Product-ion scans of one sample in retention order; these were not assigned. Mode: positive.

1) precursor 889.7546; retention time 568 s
|mass|INTENSITY|
|-----|-----|
|158.961|31.0|
|187.035|25.1|
|226.955|42.4|
|419.247|39.4|
|420.274|25.1|
|438.168|27.6|
|447.246|64.0|
|448.254|78.3|
|459.270|30.5|
|463.239|34.5|
|466.268|25.6|
|615.295|28.1|
|845.531|100.0|
|846.534|44.8|
|847.539|32.5|
|873.524|32.0|
|887.525|34.5|
|887.666|27.1|

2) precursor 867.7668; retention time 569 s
|mass|INTENSITY|
|-----|-----|
|161.131|23.9|
|256.217|24.0|
|273.220|66.5|
|275.239|23.0|
|377.244|42.2|
|379.262|77.4|
|380.266|36.0|
|397.272|27.9|
|423.251|69.7|
|426.274|30.2|
|427.283|39.3|
|428.284|32.7|
|441.262|95.5|
|575.294|23.4|
|593.311|24.4|
|849.532|100.0|
|850.529|69.7|
|851.537|23.7|

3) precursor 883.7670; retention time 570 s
|mass|INTENSITY|
|-----|-----|
|153.055|59.4|
|273.222|71.3|
|275.236|48.7|
|411.256|66.1|
|412.256|40.6|
|427.283|40.6|
|428.289|36.4|
|429.261|76.0|
|437.259|41.0|
|441.262|57.9|
|591.289|51.9|
|609.306|62.9|
|610.309|46.6|
|845.524|62.9|
|865.525|100.0|
|866.525|79.8|
|867.535|62.2|
|868.541|61.5|

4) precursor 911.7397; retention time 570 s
|mass|INTENSITY|
|-----|-----|
|185.138|10.7|
|249.141|10.3|
|273.220|15.3|
|274.231|10.5|
|449.267|10.9|
|471.249|100.0|
|472.252|12.1|
|473.254|13.2|
|489.257|10.0|
|553.237|9.8|
|619.350|10.0|
|865.532|18.5|
|873.525|14.8|
|889.529|10.5|
|891.519|11.7|
|907.510|22.8|
|908.516|16.2|
|909.559|10.7|

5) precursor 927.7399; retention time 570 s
|mass|INTENSITY|
|-----|-----|
|177.129|17.7|
|226.953|19.7|
|257.227|11.2|
|273.220|23.3|
|447.247|12.5|
|449.271|10.6|
|471.249|15.5|
|473.231|11.4|
|494.568|13.1|
|501.276|12.0|
|619.318|10.0|
|866.529|10.4|
|889.520|100.0|
|890.519|22.7|
|891.545|24.1|
|909.548|11.8|
|924.561|20.3|
|925.531|12.5|

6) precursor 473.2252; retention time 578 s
|mass|INTENSITY|
|-----|-----|
|109.103|6.1|
|116.051|14.8|
|140.888|5.8|
|158.963|4.9|
|172.114|32.7|
|174.115|4.8|
|174.212|4.5|
|177.113|4.6|
|189.161|5.2|
|220.076|4.6|
|268.029|12.8|
|299.996|4.6|
|321.206|5.6|
|459.267|4.6|
|470.300|11.1|
|471.105|100.0|
|471.274|8.3|
|471.297|6.8|

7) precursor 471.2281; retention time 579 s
|mass|INTENSITY|
|-----|-----|
|116.051|20.8|
|118.045|10.2|
|172.115|100.0|
|173.114|28.5|
|174.107|9.0|
|229.017|10.2|
|265.973|10.2|
|268.024|12.0|
|286.031|22.9|
|298.911|11.8|
|316.674|10.6|
|336.924|9.9|
|393.340|11.8|
|467.533|9.7|
|468.537|71.7|
|469.195|9.9|
|469.290|28.0|
|469.546|13.2|

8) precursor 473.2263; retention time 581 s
|mass|INTENSITY|
|-----|-----|
|44.920|3.1|
|116.050|8.2|
|118.050|9.4|
|135.004|7.3|
|172.114|19.6|
|193.967|3.9|
|208.070|4.1|
|219.067|3.0|
|258.223|3.1|
|270.097|3.5|
|286.036|4.9|
|389.317|3.0|
|404.988|3.1|
|435.282|3.7|
|454.367|3.5|
|470.260|3.2|
|471.102|100.0|
|471.267|3.5|

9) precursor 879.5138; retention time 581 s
|mass|INTENSITY|
|-----|-----|
|133.101|6.6|
|153.053|6.6|
|172.114|15.9|
|226.952|9.2|
|270.017|12.5|
|273.212|10.3|
|288.030|8.6|
|302.209|7.0|
|423.269|7.1|
|425.265|15.9|
|426.283|7.6|
|457.260|19.7|
|471.103|100.0|
|471.241|10.1|
|472.107|21.0|
|473.102|56.7|
|474.102|16.5|
|475.098|12.7|

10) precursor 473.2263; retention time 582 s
|mass|INTENSITY|
|-----|-----|
|116.051|8.6|
|128.139|7.5|
|172.115|27.7|
|173.117|9.0|
|174.104|4.8|
|177.108|4.9|
|200.946|7.0|
|268.029|7.3|
|269.869|5.4|
|314.907|5.2|
|336.925|5.1|
|374.218|5.6|
|394.182|5.1|
|459.281|6.5|
|470.294|14.9|
|470.400|5.5|
|471.104|100.0|
|471.287|8.7|

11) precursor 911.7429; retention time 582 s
|mass|INTENSITY|
|-----|-----|
|147.113|8.8|
|177.131|7.4|
|226.950|7.5|
|271.060|9.1|
|275.242|8.5|
|339.193|7.2|
|366.114|7.6|
|419.267|9.2|
|471.244|100.0|
|472.249|34.8|
|473.244|9.5|
|495.267|7.2|
|527.286|7.1|
|556.377|9.5|
|617.319|7.2|
|661.371|7.8|
|893.551|7.9|
|909.545|14.3|

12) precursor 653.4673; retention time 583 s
|mass|INTENSITY|
|-----|-----|
|226.947|26.5|
|407.223|54.8|
|420.232|30.0|
|421.242|31.7|
|422.254|34.3|
|465.228|66.1|
|466.237|31.7|
|491.210|38.7|
|492.231|27.4|
|503.245|70.0|
|504.256|55.7|
|538.274|26.1|
|549.277|51.3|
|551.274|35.2|
|566.284|100.0|
|567.288|83.5|
|575.262|51.8|
|635.293|63.1|

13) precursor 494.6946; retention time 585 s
|mass|INTENSITY|
|-----|-----|
|135.120|24.6|
|158.961|26.2|
|226.952|100.0|
|241.279|23.6|
|270.315|69.8|
|288.231|23.1|
|300.869|25.6|
|350.357|25.1|
|362.924|30.8|
|364.836|24.1|
|372.142|22.6|
|409.137|27.2|
|454.101|23.6|
|455.123|33.9|
|475.250|24.6|
|480.264|24.6|
|485.336|24.6|
|492.549|31.8|

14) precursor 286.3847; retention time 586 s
|mass|INTENSITY|
|-----|-----|
|147.998|74.0|
|154.955|74.0|
|159.066|60.3|
|217.099|56.2|
|217.195|50.7|
|218.920|54.8|
|220.939|69.8|
|221.083|48.0|
|226.187|52.1|
|243.109|69.8|
|244.940|52.1|
|261.862|67.1|
|268.299|63.0|
|284.327|100.0|

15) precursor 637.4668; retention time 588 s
|mass|INTENSITY|
|-----|-----|
|158.963|38.3|
|276.155|17.8|
|362.926|28.6|
|421.234|19.9|
|473.220|19.3|
|474.238|22.9|
|485.220|22.3|
|487.078|16.9|
|515.227|24.4|
|531.246|23.8|
|559.271|100.0|
|560.270|29.2|
|561.276|29.5|
|569.306|22.3|
|587.267|18.1|
|605.277|16.3|
|619.289|18.1|
|634.448|19.6|

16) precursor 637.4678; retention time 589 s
|mass|INTENSITY|
|-----|-----|
|158.961|17.6|
|226.949|12.8|
|362.933|17.8|
|430.912|27.2|
|459.214|16.8|
|473.236|20.0|
|475.206|12.0|
|485.227|14.4|
|486.216|12.5|
|514.239|11.6|
|559.268|100.0|
|560.272|47.1|
|563.265|12.3|
|569.319|14.6|
|587.265|13.9|
|589.279|12.2|
|619.293|56.5|
|620.299|11.5|

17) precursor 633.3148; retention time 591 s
|mass|INTENSITY|
|-----|-----|
|158.963|40.2|
|226.950|31.1|
|239.148|15.2|
|265.964|16.5|
|291.232|16.2|
|353.100|16.2|
|362.924|40.6|
|430.918|19.2|
|473.233|21.6|
|477.218|20.4|
|487.258|21.0|
|549.284|21.0|
|559.272|100.0|
|569.306|21.9|
|587.265|24.7|
|598.407|16.2|
|619.282|32.6|
|620.285|34.4|

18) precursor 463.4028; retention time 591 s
|mass|INTENSITY|
|-----|-----|
|139.041|75.8|
|187.142|72.6|
|243.296|67.7|
|291.235|80.6|
|320.187|83.8|
|371.168|71.0|
|375.254|72.6|
|377.261|69.3|
|399.008|69.3|
|401.285|69.3|
|418.815|72.6|
|419.887|67.7|
|420.286|96.7|
|426.234|100.0|
|454.737|72.6|
|461.145|74.2|
|461.286|79.0|
|461.316|80.6|

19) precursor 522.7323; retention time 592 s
|mass|INTENSITY|
|-----|-----|
|200.121|95.2|
|231.128|80.3|
|289.195|100.0|
|303.242|77.1|
|365.312|67.2|
|385.235|67.2|
|388.848|91.9|
|437.250|75.5|
|440.760|83.6|
|480.253|82.0|
|482.221|67.2|
|483.262|82.0|
|504.513|72.2|
|513.861|70.5|
|519.378|88.6|
|519.820|85.3|
|520.587|85.3|
|521.198|77.1|

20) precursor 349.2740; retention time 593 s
|mass|INTENSITY|
|-----|-----|
|205.804|54.8|
|218.176|51.2|
|231.197|47.6|
|318.161|57.1|
|330.245|42.8|
|347.207|44.0|
|347.251|47.6|
|349.276|100.0|

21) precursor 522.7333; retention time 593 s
|mass|INTENSITY|
|-----|-----|
|157.000|58.8|
|177.111|66.2|
|267.039|73.6|
|297.157|63.3|
|325.809|66.2|
|378.144|76.5|
|383.191|64.7|
|448.475|66.2|
|454.246|100.0|
|466.550|79.4|
|479.773|67.7|
|483.252|67.7|
|495.246|73.6|
|519.335|70.6|
|519.460|76.5|
|519.555|57.4|
|519.940|94.1|
|520.594|60.3|

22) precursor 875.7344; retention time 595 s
|mass|INTENSITY|
|-----|-----|
|158.961|35.3|
|213.145|38.5|
|221.958|41.8|
|226.949|80.4|
|282.049|42.6|
|294.945|36.1|
|305.864|43.4|
|321.078|46.7|
|340.242|36.9|
|456.857|46.7|
|471.102|100.0|
|473.091|48.4|
|566.889|41.0|
|610.388|37.7|
|802.451|36.1|
|873.520|42.6|
|873.558|36.9|
|873.802|37.7|

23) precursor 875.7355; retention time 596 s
|mass|INTENSITY|
|-----|-----|
|215.148|28.9|
|226.947|100.0|
|255.214|29.5|
|255.236|27.7|
|265.962|49.7|
|294.955|27.2|
|333.973|29.5|
|336.928|37.0|
|465.209|33.5|
|469.928|46.2|
|471.106|47.4|
|568.899|31.8|
|634.864|38.7|
|737.159|37.0|
|741.862|72.8|
|831.541|41.6|
|855.547|43.3|
|872.644|39.3|

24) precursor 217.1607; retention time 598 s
|mass|INTENSITY|
|-----|-----|
|145.995|53.3|
|147.115|43.5|
|158.971|47.8|
|160.082|41.3|
|215.083|100.0|
|215.124|40.2|

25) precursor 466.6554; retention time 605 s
|mass|INTENSITY|
|-----|-----|
|188.101|49.5|
|205.961|49.5|
|242.285|92.3|
|243.283|47.3|
|265.958|67.0|
|270.310|50.6|
|283.179|53.8|
|288.917|53.8|
|362.927|51.7|
|373.226|69.3|
|397.087|53.8|
|401.923|47.3|
|427.287|47.3|
|434.258|48.3|
|463.269|60.4|
|463.779|100.0|
|464.273|97.8|
|464.802|61.6|

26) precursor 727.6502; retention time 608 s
|mass|INTENSITY|
|-----|-----|
|177.071|47.7|
|184.900|57.0|
|270.975|48.8|
|288.927|54.7|
|320.866|48.8|
|362.928|50.0|
|384.855|50.0|
|454.302|86.0|
|487.899|46.5|
|526.831|47.7|
|595.874|50.0|
|608.889|47.7|
|685.377|76.7|
|688.843|62.8|
|696.762|51.1|
|707.364|52.3|
|724.583|51.1|
|725.433|100.0|

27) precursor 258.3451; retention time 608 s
|mass|INTENSITY|
|-----|-----|
|187.060|89.4|
|256.297|100.0|

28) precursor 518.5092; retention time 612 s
|mass|INTENSITY|
|-----|-----|
|76.059|16.0|
|203.115|17.6|
|270.311|17.6|
|289.685|19.8|
|305.131|43.5|
|306.143|26.0|
|307.124|16.0|
|349.188|17.9|
|361.192|81.7|
|362.199|34.7|
|417.255|42.4|
|447.227|19.8|
|473.315|100.0|
|474.328|34.0|
|482.822|22.5|
|488.321|24.0|
|515.298|18.7|
|516.442|22.9|

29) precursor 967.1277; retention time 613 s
|mass|INTENSITY|
|-----|-----|
|226.955|9.1|
|323.202|5.1|
|361.192|4.8|
|419.275|6.7|
|494.014|5.3|
|494.562|85.5|
|495.296|100.0|
|495.571|30.4|
|496.306|17.0|
|496.561|8.9|
|497.310|4.8|
|563.283|6.3|
|834.818|7.4|
|873.305|5.3|
|905.509|4.8|
|921.609|5.2|
|931.521|6.8|
|964.014|5.3|

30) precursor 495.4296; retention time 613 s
|mass|INTENSITY|
|-----|-----|
|158.964|35.9|
|226.949|100.0|
|242.281|35.9|
|270.315|23.9|
|294.934|13.2|
|320.817|12.1|
|326.340|16.3|
|361.230|11.4|
|362.927|37.3|
|409.219|11.6|
|414.262|17.4|
|430.906|13.6|
|463.779|11.4|
|464.268|11.4|
|466.334|11.6|
|492.319|12.3|
|492.560|19.4|
|493.208|17.4|

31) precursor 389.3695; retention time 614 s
|mass|INTENSITY|
|-----|-----|
|133.085|18.3|
|149.021|100.0|
|150.025|19.6|
|167.039|17.9|
|193.050|17.9|
|205.045|28.3|
|231.862|18.3|
|241.177|26.3|
|241.839|25.0|
|244.797|17.1|
|252.883|16.7|
|320.225|16.3|
|349.266|17.1|
|371.226|32.5|
|372.253|22.9|
|385.885|20.4|
|387.191|37.1|
|387.858|16.7|

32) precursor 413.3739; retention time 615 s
|mass|INTENSITY|
|-----|-----|
|109.098|78.2|
|129.993|53.6|
|144.090|42.7|
|146.106|42.7|
|147.123|43.6|
|173.147|38.2|
|177.127|48.2|
|267.270|51.8|
|289.090|39.1|
|296.327|40.9|
|301.150|100.0|
|346.202|40.0|
|352.286|38.2|
|371.163|49.1|
|372.164|50.9|
|396.373|56.4|
|410.470|62.7|
|411.468|48.2|

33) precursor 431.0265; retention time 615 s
|mass|INTENSITY|
|-----|-----|
|109.100|15.6|
|110.105|10.2|
|127.110|10.7|
|149.021|8.9|
|158.965|18.2|
|184.886|8.4|
|226.951|100.0|
|227.086|9.8|
|227.950|8.4|
|294.941|9.6|
|311.294|19.1|
|325.065|8.4|
|360.198|10.4|
|362.932|11.8|
|371.237|9.8|
|391.212|12.2|
|394.380|11.1|
|429.314|20.4|

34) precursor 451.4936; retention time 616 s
|mass|INTENSITY|
|-----|-----|
|150.026|38.5|
|174.938|39.4|
|210.117|45.1|
|226.945|35.3|
|261.161|41.8|
|263.148|36.1|
|334.016|34.4|
|377.219|35.3|
|381.303|68.9|
|382.315|36.1|
|393.195|36.1|
|413.262|100.0|
|414.285|36.9|
|430.766|48.4|
|436.255|38.5|
|447.250|34.4|
|449.202|36.9|
|449.275|67.2|

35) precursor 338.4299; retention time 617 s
|mass|INTENSITY|
|-----|-----|
|109.098|52.1|
|125.094|46.9|
|133.979|46.9|
|140.068|56.3|
|153.125|86.5|
|157.000|55.2|
|163.142|56.3|
|180.979|54.2|
|181.196|46.9|
|184.889|71.9|
|190.903|58.4|
|198.768|50.0|
|271.129|46.9|
|282.270|62.5|
|321.313|100.0|
|322.313|75.0|
|325.159|56.3|
|329.204|50.0|

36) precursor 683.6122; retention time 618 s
|mass|INTENSITY|
|-----|-----|
|158.958|72.9|
|184.886|58.6|
|213.109|61.4|
|226.944|61.4|
|253.066|60.0|
|265.957|58.6|
|305.150|90.0|
|331.182|62.9|
|347.236|100.0|
|447.902|65.7|
|474.374|70.0|
|545.207|95.7|
|561.245|62.9|
|598.363|80.0|
|626.917|71.4|
|679.957|74.3|
|680.442|62.9|
|681.438|60.0|

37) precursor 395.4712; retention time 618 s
|mass|INTENSITY|
|-----|-----|
|129.060|7.1|
|145.105|8.7|
|159.961|6.8|
|160.114|6.6|
|161.133|6.5|
|183.067|9.5|
|186.136|6.1|
|263.280|6.5|
|296.289|6.5|
|313.169|7.6|
|325.062|7.1|
|329.247|6.8|
|332.200|7.6|
|334.274|7.6|
|351.214|7.0|
|392.311|8.1|
|393.208|100.0|
|393.293|28.9|

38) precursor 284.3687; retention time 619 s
|mass|INTENSITY|
|-----|-----|
|107.966|86.2|
|125.096|82.4|
|149.013|68.6|
|177.118|82.4|
|211.130|76.5|
|216.916|80.4|
|217.075|100.0|
|238.121|80.4|
|244.265|84.3|
|266.135|86.2|

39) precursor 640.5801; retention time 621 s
|mass|INTENSITY|
|-----|-----|
|158.963|50.0|
|171.061|50.0|
|207.102|58.0|
|219.175|64.8|
|226.950|100.0|
|227.959|44.3|
|311.300|58.0|
|312.289|44.3|
|372.953|44.3|
|447.127|47.7|
|514.306|45.5|
|559.281|53.4|
|569.318|47.7|
|617.849|58.0|
|618.852|55.7|
|637.385|73.9|
|637.940|56.8|
|638.583|46.6|

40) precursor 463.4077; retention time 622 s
|mass|INTENSITY|
|-----|-----|
|123.942|59.4|
|158.958|75.0|
|171.077|61.0|
|175.952|84.4|
|189.090|90.6|
|240.964|64.1|
|275.164|67.2|
|285.040|56.3|
|305.171|100.0|
|308.262|79.7|
|339.225|59.4|
|381.960|79.7|
|388.815|59.4|
|394.209|67.2|
|419.312|54.7|
|448.305|61.0|
|460.342|65.6|
|461.259|79.7|

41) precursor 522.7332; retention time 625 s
|mass|INTENSITY|
|-----|-----|
|123.112|26.8|
|184.887|28.6|
|185.884|29.9|
|254.150|34.1|
|270.316|63.4|
|300.155|33.5|
|315.158|30.5|
|320.863|43.9|
|388.874|29.2|
|397.241|28.6|
|452.499|34.7|
|454.736|27.4|
|463.305|29.2|
|497.825|30.5|
|503.349|29.2|
|513.530|29.9|
|519.848|33.5|
|520.583|100.0|

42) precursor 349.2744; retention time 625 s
|mass|INTENSITY|
|-----|-----|
|160.134|90.0|
|305.153|92.5|
|347.180|100.0|
|347.247|72.5|

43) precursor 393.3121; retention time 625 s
|mass|INTENSITY|
|-----|-----|
|158.962|49.0|
|184.886|35.7|
|282.172|46.9|
|306.894|45.9|
|325.076|44.9|
|353.972|48.0|
|380.185|35.7|
|390.272|40.8|
|391.150|79.6|
|391.195|100.0|
|391.228|43.9|
|391.259|35.7|

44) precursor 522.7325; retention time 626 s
|mass|INTENSITY|
|-----|-----|
|122.092|46.3|
|153.053|41.7|
|177.108|44.4|
|203.910|37.0|
|214.002|39.8|
|270.312|73.1|
|301.719|44.4|
|314.967|42.6|
|320.144|44.4|
|320.859|66.7|
|453.252|40.7|
|478.491|40.7|
|478.530|38.0|
|488.818|42.6|
|503.310|75.9|
|520.348|70.4|
|520.576|100.0|
|521.191|87.0|

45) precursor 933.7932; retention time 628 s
|mass|INTENSITY|
|-----|-----|
|108.095|50.4|
|226.949|100.0|
|362.929|41.5|
|388.856|53.2|
|389.860|39.7|
|448.251|39.7|
|481.290|53.2|
|481.552|48.6|
|498.309|46.8|
|527.405|45.9|
|629.251|52.2|
|634.886|43.2|
|770.858|42.3|
|865.592|43.2|
|865.664|38.7|
|874.519|53.2|
|891.589|40.5|
|917.200|41.5|

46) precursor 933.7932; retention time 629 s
|mass|INTENSITY|
|-----|-----|
|226.953|70.2|
|265.967|64.2|
|301.239|62.7|
|311.284|64.2|
|326.128|71.6|
|328.154|62.7|
|409.236|62.7|
|430.922|68.7|
|447.242|100.0|
|455.314|74.6|
|457.853|62.7|
|649.284|67.2|
|699.817|88.1|
|854.551|91.1|
|874.552|64.2|
|891.481|73.1|
|917.477|74.6|
|931.702|68.7|

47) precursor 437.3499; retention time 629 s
|mass|INTENSITY|
|-----|-----|
|149.028|63.9|
|155.034|45.8|
|227.196|49.4|
|233.910|45.8|
|283.263|48.2|
|283.310|53.0|
|298.314|55.4|
|305.161|49.4|
|315.155|48.2|
|320.864|100.0|
|327.146|47.0|
|371.156|55.4|
|372.162|55.4|
|397.249|44.6|
|421.275|48.2|
|421.846|48.2|
|434.277|57.8|
|435.279|45.8|

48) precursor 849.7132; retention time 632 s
|mass|INTENSITY|
|-----|-----|
|133.099|43.2|
|196.054|39.1|
|226.953|47.3|
|227.181|39.8|
|433.258|100.0|
|434.256|58.3|
|437.224|42.5|
|439.246|45.9|
|554.283|51.4|
|555.279|37.7|
|572.286|57.6|
|718.842|36.3|
|827.493|38.4|
|829.522|40.4|
|830.508|40.4|
|846.511|46.6|
|846.601|55.5|
|847.520|80.9|

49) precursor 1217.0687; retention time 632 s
|mass|INTENSITY|
|-----|-----|
|168.939|77.6|
|433.922|100.0|
|448.120|81.6|
|457.839|71.4|
|472.907|73.5|
|493.240|95.9|
|517.220|85.7|
|617.718|71.4|
|709.063|83.6|
|754.504|77.6|
|911.783|71.4|
|952.441|83.6|
|990.719|77.6|
|1008.043|89.8|
|1057.605|75.5|
|1106.939|73.5|
|1148.776|77.6|
|1187.793|83.6|

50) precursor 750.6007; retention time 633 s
|mass|INTENSITY|
|-----|-----|
|156.141|8.4|
|226.949|12.5|
|234.905|9.4|
|302.189|9.0|
|320.864|10.0|
|321.255|8.8|
|365.881|8.8|
|375.158|8.8|
|480.277|10.2|
|480.565|10.2|
|547.062|10.0|
|581.247|8.1|
|615.080|9.2|
|709.376|100.0|
|710.384|54.7|
|711.376|41.5|
|711.492|9.2|
|746.854|11.1|

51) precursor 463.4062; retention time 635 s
|mass|INTENSITY|
|-----|-----|
|128.038|50.6|
|158.962|84.8|
|167.026|49.4|
|189.085|55.7|
|226.949|100.0|
|227.959|53.2|
|275.158|74.7|
|294.190|53.2|
|301.214|46.8|
|307.155|63.3|
|308.136|60.8|
|334.343|46.8|
|373.205|46.8|
|393.203|62.0|
|431.781|63.3|
|460.325|59.5|
|461.149|48.1|
|461.504|50.6|

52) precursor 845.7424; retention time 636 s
|mass|INTENSITY|
|-----|-----|
|131.088|14.3|
|153.018|17.3|
|195.031|35.0|
|239.234|15.4|
|389.265|14.5|
|415.246|71.9|
|416.249|15.7|
|427.245|22.1|
|427.276|14.1|
|433.255|100.0|
|439.246|21.4|
|441.294|15.4|
|553.278|20.3|
|827.507|54.8|
|828.509|17.1|
|829.517|18.0|
|831.489|13.4|
|843.515|16.1|

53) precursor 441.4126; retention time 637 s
|mass|INTENSITY|
|-----|-----|
|141.089|62.6|
|169.118|51.6|
|199.088|50.5|
|226.951|60.4|
|269.192|58.2|
|306.092|50.5|
|308.885|62.6|
|311.164|47.2|
|313.140|50.5|
|315.122|59.3|
|315.147|47.2|
|371.168|81.3|
|392.208|49.4|
|399.238|63.8|
|438.235|89.0|
|439.230|58.2|
|439.275|75.8|
|439.334|100.0|

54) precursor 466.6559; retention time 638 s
|mass|INTENSITY|
|-----|-----|
|129.988|67.2|
|137.135|74.2|
|158.963|63.8|
|184.889|84.5|
|259.077|70.7|
|265.953|72.4|
|320.860|72.4|
|377.907|65.5|
|380.126|70.7|
|399.282|70.7|
|427.196|75.8|
|427.288|100.0|
|432.273|91.4|
|458.708|69.0|
|463.783|69.0|
|464.179|74.2|
|464.274|72.4|
|464.307|77.6|

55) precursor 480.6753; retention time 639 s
|mass|INTENSITY|
|-----|-----|
|157.122|13.6|
|226.960|12.3|
|242.924|12.0|
|243.290|11.8|
|280.897|10.5|
|282.182|11.8|
|288.066|12.3|
|318.910|11.3|
|329.164|13.3|
|345.248|13.1|
|441.296|100.0|
|442.260|13.6|
|442.297|53.9|
|443.297|11.8|
|445.270|11.5|
|465.510|10.7|
|476.209|11.5|
|477.227|12.0|

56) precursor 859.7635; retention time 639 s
|mass|INTENSITY|
|-----|-----|
|132.975|10.0|
|134.999|12.5|
|226.949|18.0|
|261.141|10.7|
|265.960|10.5|
|294.935|11.2|
|354.916|12.5|
|400.807|9.8|
|425.262|9.6|
|427.295|13.0|
|441.298|100.0|
|442.298|17.1|
|443.305|11.4|
|456.296|9.8|
|545.156|9.8|
|719.861|9.8|
|815.160|9.8|
|824.343|11.8|

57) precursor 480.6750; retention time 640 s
|mass|INTENSITY|
|-----|-----|
|174.951|15.5|
|226.958|16.5|
|238.933|20.1|
|243.113|13.4|
|245.997|20.1|
|254.270|13.4|
|256.299|14.3|
|297.150|14.3|
|343.210|14.6|
|412.851|14.6|
|419.296|15.5|
|441.298|100.0|
|442.298|30.2|
|443.309|19.8|
|464.516|23.2|
|475.549|18.0|
|478.265|15.9|
|478.322|14.0|

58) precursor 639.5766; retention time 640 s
|mass|INTENSITY|
|-----|-----|
|132.986|70.4|
|139.076|80.3|
|226.949|62.0|
|264.268|69.0|
|265.959|64.8|
|283.280|69.0|
|287.161|73.2|
|353.908|60.5|
|366.122|77.5|
|403.276|71.8|
|450.728|63.4|
|503.966|77.5|
|569.314|100.0|
|570.300|81.7|
|606.892|62.0|
|621.434|64.8|
|636.389|73.2|
|637.397|77.5|

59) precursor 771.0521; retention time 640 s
|mass|INTENSITY|
|-----|-----|
|158.962|100.0|
|175.955|20.8|
|218.923|23.4|
|226.953|93.4|
|252.879|24.3|
|271.083|22.6|
|294.938|21.7|
|323.253|25.7|
|362.927|63.3|
|401.935|19.9|
|430.921|28.3|
|431.918|20.8|
|441.294|33.2|
|498.899|65.0|
|566.891|23.4|
|642.528|19.5|
|702.872|20.8|
|768.871|20.4|

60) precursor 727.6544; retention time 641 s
|mass|INTENSITY|
|-----|-----|
|185.900|62.2|
|270.988|65.9|
|274.148|56.1|
|311.130|61.0|
|323.124|54.9|
|327.232|50.0|
|337.886|67.1|
|385.148|59.8|
|453.876|84.1|
|454.303|85.4|
|621.340|54.9|
|683.516|50.0|
|685.431|100.0|
|686.436|87.8|
|707.719|54.9|
|724.663|50.0|
|725.428|67.1|
|725.545|53.7|

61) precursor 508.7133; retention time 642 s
|mass|INTENSITY|
|-----|-----|
|127.056|29.1|
|159.986|22.4|
|210.117|31.1|
|226.952|40.3|
|236.926|22.4|
|256.305|24.0|
|266.091|22.4|
|270.985|26.5|
|300.973|23.0|
|306.896|29.6|
|315.158|23.0|
|323.092|25.5|
|333.235|23.0|
|350.358|25.5|
|355.813|22.4|
|441.296|100.0|
|442.329|27.0|
|506.413|23.0|

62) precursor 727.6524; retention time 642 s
|mass|INTENSITY|
|-----|-----|
|133.998|59.3|
|142.965|59.3|
|208.947|53.5|
|216.929|53.5|
|226.952|95.4|
|256.959|50.0|
|300.973|55.8|
|316.927|66.3|
|317.955|59.3|
|320.859|59.3|
|327.225|53.5|
|455.285|48.8|
|469.930|48.8|
|524.835|60.5|
|549.230|65.1|
|612.686|50.0|
|685.451|100.0|
|707.191|52.4|

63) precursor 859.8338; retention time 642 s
|mass|INTENSITY|
|-----|-----|
|120.987|5.2|
|171.005|5.3|
|226.953|5.8|
|242.922|5.4|
|257.074|4.9|
|265.173|4.9|
|294.945|5.4|
|321.110|5.0|
|339.681|5.1|
|423.246|5.0|
|430.916|5.7|
|441.298|100.0|
|442.300|37.2|
|443.301|6.6|
|547.277|5.1|
|554.905|7.3|
|814.155|5.3|
|855.547|5.7|

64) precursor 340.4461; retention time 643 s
|mass|INTENSITY|
|-----|-----|
|53.053|55.7|
|133.120|62.0|
|135.004|48.1|
|157.008|46.8|
|173.080|45.6|
|239.238|59.5|
|273.099|57.0|
|280.208|72.2|
|295.175|54.4|
|298.315|50.7|
|301.081|55.7|
|302.283|55.7|
|303.131|53.2|
|326.179|46.8|
|327.194|100.0|
|338.260|44.3|
|338.348|88.6|

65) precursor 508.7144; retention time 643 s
|mass|INTENSITY|
|-----|-----|
|102.092|20.7|
|135.002|14.0|
|153.081|19.4|
|158.964|14.0|
|171.057|14.7|
|172.863|14.7|
|188.102|18.7|
|191.019|16.1|
|226.951|14.7|
|227.956|14.4|
|306.226|14.4|
|306.895|15.0|
|333.094|18.7|
|371.219|14.4|
|441.301|100.0|
|442.299|31.4|
|499.315|21.7|
|506.579|14.4|

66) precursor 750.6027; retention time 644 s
|mass|INTENSITY|
|-----|-----|
|173.161|3.7|
|176.981|3.1|
|226.949|4.9|
|265.965|3.5|
|450.844|3.2|
|678.218|3.6|
|683.402|3.5|
|693.351|3.3|
|693.409|3.0|
|694.347|6.4|
|695.274|3.2|
|695.346|3.6|
|709.239|4.0|
|709.383|100.0|
|710.389|49.5|
|711.383|62.5|
|712.386|22.0|
|713.387|6.7|

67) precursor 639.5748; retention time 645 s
|mass|INTENSITY|
|-----|-----|
|158.972|63.9|
|171.135|65.3|
|205.109|65.3|
|238.910|80.6|
|255.234|100.0|
|269.181|70.9|
|283.263|97.2|
|300.974|69.4|
|311.295|69.4|
|362.925|63.9|
|419.237|69.4|
|441.296|95.9|
|472.186|72.2|
|506.953|65.3|
|607.425|76.4|
|635.479|83.4|
|637.348|90.3|
|637.398|72.2|

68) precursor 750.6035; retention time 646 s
|mass|INTENSITY|
|-----|-----|
|207.141|2.7|
|226.951|3.1|
|331.223|2.7|
|441.300|4.0|
|584.887|3.0|
|654.323|3.3|
|655.547|3.5|
|676.451|2.8|
|683.435|7.8|
|695.348|3.4|
|709.382|100.0|
|710.387|50.0|
|711.381|47.1|
|712.379|13.5|
|713.392|3.1|
|714.417|3.2|
|746.841|3.7|
|747.854|8.0|

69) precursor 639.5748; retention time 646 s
|mass|INTENSITY|
|-----|-----|
|171.067|73.3|
|226.952|100.0|
|259.085|51.2|
|265.976|73.3|
|281.936|54.7|
|283.259|52.3|
|283.294|50.0|
|284.273|55.8|
|296.328|58.2|
|300.963|53.5|
|339.043|53.5|
|351.089|66.3|
|368.961|50.0|
|440.142|53.5|
|447.901|69.8|
|569.313|67.5|
|570.315|86.1|
|571.351|51.2|

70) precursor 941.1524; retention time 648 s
|mass|INTENSITY|
|-----|-----|
|90.978|10.4|
|107.871|9.2|
|158.960|17.2|
|226.951|39.1|
|265.958|8.8|
|362.922|16.8|
|430.909|20.3|
|483.321|9.2|
|486.245|9.6|
|487.248|10.4|
|520.586|13.5|
|522.593|100.0|
|522.978|10.5|
|523.601|34.2|
|526.395|10.5|
|807.880|11.3|
|828.701|9.8|
|873.549|14.8|

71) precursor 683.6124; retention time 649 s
|mass|INTENSITY|
|-----|-----|
|242.244|66.6|
|242.925|76.6|
|243.954|71.7|
|250.259|70.0|
|263.122|80.0|
|265.963|66.6|
|271.168|100.0|
|311.294|63.3|
|331.174|71.7|
|350.186|75.0|
|371.160|71.7|
|380.906|95.0|
|381.139|66.6|
|435.249|68.3|
|613.059|73.3|
|613.335|86.7|
|614.868|71.7|
|635.299|76.6|

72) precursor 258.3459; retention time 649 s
|mass|INTENSITY|
|-----|-----|
|137.109|73.0|
|187.062|64.8|
|211.101|48.7|
|236.105|60.8|
|240.905|54.1|
|256.300|100.0|

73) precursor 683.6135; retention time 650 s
|mass|INTENSITY|
|-----|-----|
|114.093|44.8|
|150.126|34.4|
|226.952|97.6|
|228.136|50.4|
|245.115|36.8|
|247.241|37.6|
|265.105|33.6|
|270.979|36.8|
|294.939|39.2|
|341.013|33.6|
|343.225|41.6|
|441.296|52.0|
|456.841|32.0|
|470.767|36.0|
|594.812|40.8|
|613.344|32.8|
|681.409|100.0|
|681.672|69.6|

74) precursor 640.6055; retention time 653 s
|mass|INTENSITY|
|-----|-----|
|129.986|65.9|
|226.951|100.0|
|227.952|64.8|
|243.156|60.4|
|243.178|53.8|
|250.244|94.5|
|311.295|52.7|
|312.293|50.5|
|327.139|48.4|
|327.337|55.0|
|432.936|48.4|
|508.942|49.5|
|554.314|49.5|
|606.329|67.0|
|637.916|65.9|
|638.396|64.8|
|638.446|68.1|
|638.962|56.1|

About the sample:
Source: Cyanobacteria
MS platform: maXis
Preparation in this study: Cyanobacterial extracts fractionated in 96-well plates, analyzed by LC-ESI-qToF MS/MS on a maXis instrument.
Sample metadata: method: LC-ESI-qToF MS/MS, maXis
Data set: Cyanobacteria
